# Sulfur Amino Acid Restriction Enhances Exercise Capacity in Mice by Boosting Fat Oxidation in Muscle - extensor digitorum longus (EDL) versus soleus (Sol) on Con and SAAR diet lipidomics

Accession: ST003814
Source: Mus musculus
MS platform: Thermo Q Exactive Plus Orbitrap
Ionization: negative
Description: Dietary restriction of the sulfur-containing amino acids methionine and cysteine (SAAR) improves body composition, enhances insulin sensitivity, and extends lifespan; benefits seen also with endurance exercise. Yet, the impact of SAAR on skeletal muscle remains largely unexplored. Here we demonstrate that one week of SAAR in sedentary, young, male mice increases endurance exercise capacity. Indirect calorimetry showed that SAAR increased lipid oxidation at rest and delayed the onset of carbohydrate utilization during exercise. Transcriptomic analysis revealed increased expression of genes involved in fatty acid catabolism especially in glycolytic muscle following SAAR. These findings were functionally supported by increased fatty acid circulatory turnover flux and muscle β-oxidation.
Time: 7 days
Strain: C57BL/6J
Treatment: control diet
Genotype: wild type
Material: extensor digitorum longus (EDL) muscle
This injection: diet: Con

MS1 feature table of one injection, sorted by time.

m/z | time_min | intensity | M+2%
297.126 | 7.59 | 7.0e5 | -
475.262 | 7.59 | 5.9e5 | -
281.212 | 7.59 | 5.8e5 | -
467.338 | 7.59 | 5.4e5 | -
453.322 | 7.59 | 4.8e5 | -
396.312 | 7.59 | 4.7e5 | -
303.160 | 7.59 | 4.2e5 | -
287.165 | 7.59 | 4.1e5 | -
419.257 | 7.59 | 3.6e5 | -
412.343 | 7.59 | 3.2e5 | -
526.315 | 7.59 | 2.9e5 | -
347.223 | 7.59 | 2.8e5 | -
337.135 | 7.59 | 2.7e5 | -
538.335 | 7.59 | 2.4e5 | -
446.276 | 7.59 | 2.3e5 | -
203.108 | 7.59 | 2.2e5 | -
352.322 | 7.59 | 2.2e5 | -
347.199 | 7.59 | 2.1e5 | -
403.225 | 7.59 | 2.0e5 | -
460.292 | 7.59 | 1.9e5 | -
445.273 | 7.59 | 1.8e5 | -
222.077 | 7.59 | 1.8e5 | -
337.185 | 7.59 | 1.7e5 | -
375.231 | 7.59 | 1.5e5 | -
565.374 | 7.59 | 1.4e5 | -
229.181 | 7.61 | 6.8e5 | -
343.192 | 7.61 | 5.1e5 | -
351.254 | 7.61 | 4.9e5 | -
221.191 | 7.61 | 4.7e5 | -
289.181 | 7.61 | 3.1e5 | -
295.175 | 7.61 | 2.9e5 | -
299.123 | 7.61 | 2.5e5 | -
447.288 | 7.61 | 2.5e5 | -
459.289 | 7.61 | 2.3e5 | -
367.168 | 7.61 | 2.3e5 | -
433.272 | 7.61 | 2.3e5 | -
503.316 | 7.61 | 2.2e5 | -
405.241 | 7.61 | 2.1e5 | -
479.337 | 7.61 | 2.0e5 | -
461.268 | 7.61 | 1.9e5 | -
405.204 | 7.61 | 1.8e5 | -
315.137 | 7.61 | 1.8e5 | -
557.406 | 7.61 | 1.6e5 | -
559.343 | 7.61 | 1.5e5 | -
397.296 | 7.63 | 1.2e6 | -
301.145 | 7.63 | 6.9e5 | -
407.187 | 7.63 | 3.4e5 | -
357.208 | 7.63 | 2.4e5 | -
537.379 | 7.63 | 2.3e5 | -
241.217 | 7.63 | 2.1e5 | -
389.246 | 7.63 | 2.0e5 | -
407.265 | 7.63 | 1.6e5 | -
270.208 | 7.63 | 1.6e5 | -
315.161 | 7.66 | 1.0e6 | -
315.254 | 7.66 | 9.8e5 | -
497.349 | 7.66 | 4.9e5 | -
430.337 | 7.66 | 2.7e5 | -
433.215 | 7.66 | 2.3e5 | -
435.147 | 7.66 | 2.3e5 | -
517.331 | 7.66 | 2.1e5 | -
383.143 | 7.66 | 1.7e5 | -
287.223 | 7.68 | 1.1e6 | -
397.200 | 7.68 | 3.2e5 | -
285.186 | 7.68 | 2.5e5 | -
543.390 | 7.68 | 1.6e5 | -
474.307 | 7.68 | 1.5e5 | -
323.188 | 7.70 | 1.3e6 | -
220.147 | 7.70 | 9.2e5 | -
231.175 | 7.70 | 4.1e5 | -
541.374 | 7.70 | 3.8e5 | -
207.102 | 7.70 | 3.7e5 | -
375.217 | 7.70 | 2.8e5 | -
357.301 | 7.70 | 2.6e5 | -
558.327 | 7.70 | 1.7e5 | -
500.058 | 7.70 | 1.4e5 | -
355.204 | 7.73 | 5.6e5 | -
513.380 | 7.73 | 3.2e5 | -
500.359 | 7.75 | 7.4e5 | -
291.197 | 7.75 | 5.0e5 | -
357.201 | 7.75 | 1.4e5 | -
365.270 | 7.77 | 1.2e6 | -
371.280 | 7.77 | 6.9e5 | -
511.364 | 7.77 | 5.2e5 | -
306.216 | 7.77 | 4.3e5 | -
649.411 | 7.77 | 3.6e5 | -
465.181 | 7.77 | 3.4e5 | -
557.320 | 7.77 | 3.1e5 | -
527.395 | 7.77 | 2.8e5 | -
443.338 | 7.77 | 2.7e5 | -
569.406 | 7.77 | 2.6e5 | -
239.067 | 7.77 | 2.6e5 | -
645.382 | 7.77 | 2.4e5 | -
567.390 | 7.77 | 2.3e5 | -
263.950 | 7.77 | 2.3e5 | -
382.305 | 7.77 | 2.1e5 | -
492.201 | 7.77 | 2.1e5 | -
631.401 | 7.77 | 2.0e5 | -
629.384 | 7.77 | 2.0e5 | -
519.279 | 7.77 | 1.8e5 | -
595.422 | 7.77 | 1.7e5 | -
421.258 | 7.77 | 1.5e5 | -
587.265 | 7.77 | 1.4e5 | -
542.377 | 7.77 | 1.4e5 | -
337.206 | 7.80 | 1.2e6 | -
736.516 | 7.80 | 1.1e6 | -
627.369 | 7.80 | 1.1e6 | -
469.353 | 7.80 | 7.3e5 | -
611.433 | 7.80 | 6.4e5 | 23
649.351 | 7.80 | 5.6e5 | -
585.343 | 7.80 | 5.2e5 | -
371.139 | 7.80 | 4.7e5 | -
499.364 | 7.80 | 4.7e5 | -
481.353 | 7.80 | 4.6e5 | -
595.312 | 7.80 | 2.8e5 | -
553.375 | 7.80 | 2.7e5 | -
567.296 | 7.80 | 2.7e5 | -
632.403 | 7.80 | 2.6e5 | -
322.238 | 7.80 | 2.4e5 | -
485.385 | 7.80 | 2.3e5 | -
378.338 | 7.80 | 2.3e5 | -
429.204 | 7.80 | 2.3e5 | -
701.390 | 7.80 | 1.9e5 | -
435.274 | 7.80 | 1.8e5 | -
489.335 | 7.80 | 1.7e5 | -
398.158 | 7.80 | 1.6e5 | -
391.249 | 7.80 | 1.5e5 | -
385.296 | 7.82 | 1.4e6 | -
303.196 | 7.82 | 8.4e5 | -
422.327 | 7.82 | 7.2e5 | -
478.016 | 7.82 | 4.2e5 | -
564.352 | 7.82 | 3.6e5 | -
350.233 | 7.82 | 3.6e5 | -
438.359 | 7.82 | 3.6e5 | -
437.327 | 7.82 | 2.9e5 | -
477.187 | 7.82 | 2.6e5 | -
633.415 | 7.82 | 2.5e5 | -
409.169 | 7.82 | 2.4e5 | -
681.378 | 7.82 | 2.0e5 | -
361.238 | 7.82 | 1.9e5 | -
581.406 | 7.82 | 1.8e5 | -
432.296 | 7.82 | 1.8e5 | -
333.219 | 7.82 | 1.6e5 | -
411.312 | 7.84 | 1.4e6 | -
552.330 | 7.84 | 1.1e6 | -
285.243 | 7.84 | 8.3e5 | -
379.285 | 7.84 | 6.0e5 | -
371.317 | 7.84 | 4.3e5 | -
303.233 | 7.84 | 4.2e5 | -
506.048 | 7.84 | 4.1e5 | -
508.045 | 7.84 | 3.5e5 | -
660.398 | 7.84 | 2.0e5 | -
309.102 | 7.84 | 1.9e5 | -
530.350 | 7.84 | 1.7e5 | -
768.543 | 7.84 | 1.7e5 | -
349.215 | 7.84 | 1.6e5 | -
489.277 | 7.84 | 1.5e5 | -
505.330 | 7.84 | 1.4e5 | -
488.323 | 7.84 | 1.4e5 | -
399.311 | 7.87 | 1.2e6 | -
427.210 | 7.87 | 5.1e5 | -
513.310 | 7.87 | 4.7e5 | -
601.361 | 7.87 | 2.5e5 | -
557.337 | 7.87 | 2.5e5 | -
465.322 | 7.87 | 2.4e5 | -
514.337 | 7.87 | 1.7e5 | -
506.349 | 7.87 | 1.5e5 | -
381.231 | 7.89 | 8.6e5 | -
425.258 | 7.89 | 6.5e5 | -
469.284 | 7.89 | 5.4e5 | -
543.317 | 7.89 | 2.5e5 | -
267.233 | 7.89 | 2.2e5 | -
255.175 | 7.89 | 2.2e5 | -
329.161 | 7.89 | 2.1e5 | -
372.218 | 7.89 | 2.1e5 | -
421.204 | 7.89 | 1.9e5 | -
310.247 | 7.89 | 1.9e5 | -
273.186 | 7.89 | 1.7e5 | -
349.238 | 7.91 | 8.3e5 | -
555.390 | 7.91 | 3.2e5 | -
449.290 | 7.91 | 1.8e5 | -
357.171 | 7.91 | 1.7e5 | -
529.375 | 7.91 | 1.5e5 | -
428.310 | 7.91 | 1.5e5 | -
540.398 | 7.91 | 1.4e5 | -
311.142 | 7.94 | 6.3e5 | -
261.150 | 7.94 | 4.1e5 | -
430.353 | 7.94 | 3.0e5 | -
313.139 | 7.94 | 2.2e5 | -
374.291 | 7.94 | 1.5e5 | -
558.292 | 7.94 | 1.5e5 | -
555.322 | 7.96 | 9.6e5 | -
291.160 | 7.96 | 9.5e5 | -
403.262 | 7.96 | 4.2e5 | -
531.273 | 7.96 | 4.0e5 | -
554.303 | 7.96 | 2.7e5 | -
393.265 | 7.96 | 2.5e5 | -
236.988 | 7.96 | 2.5e5 | -
607.422 | 7.96 | 1.9e5 | -
443.244 | 7.96 | 1.9e5 | -
540.330 | 7.96 | 1.9e5 | -
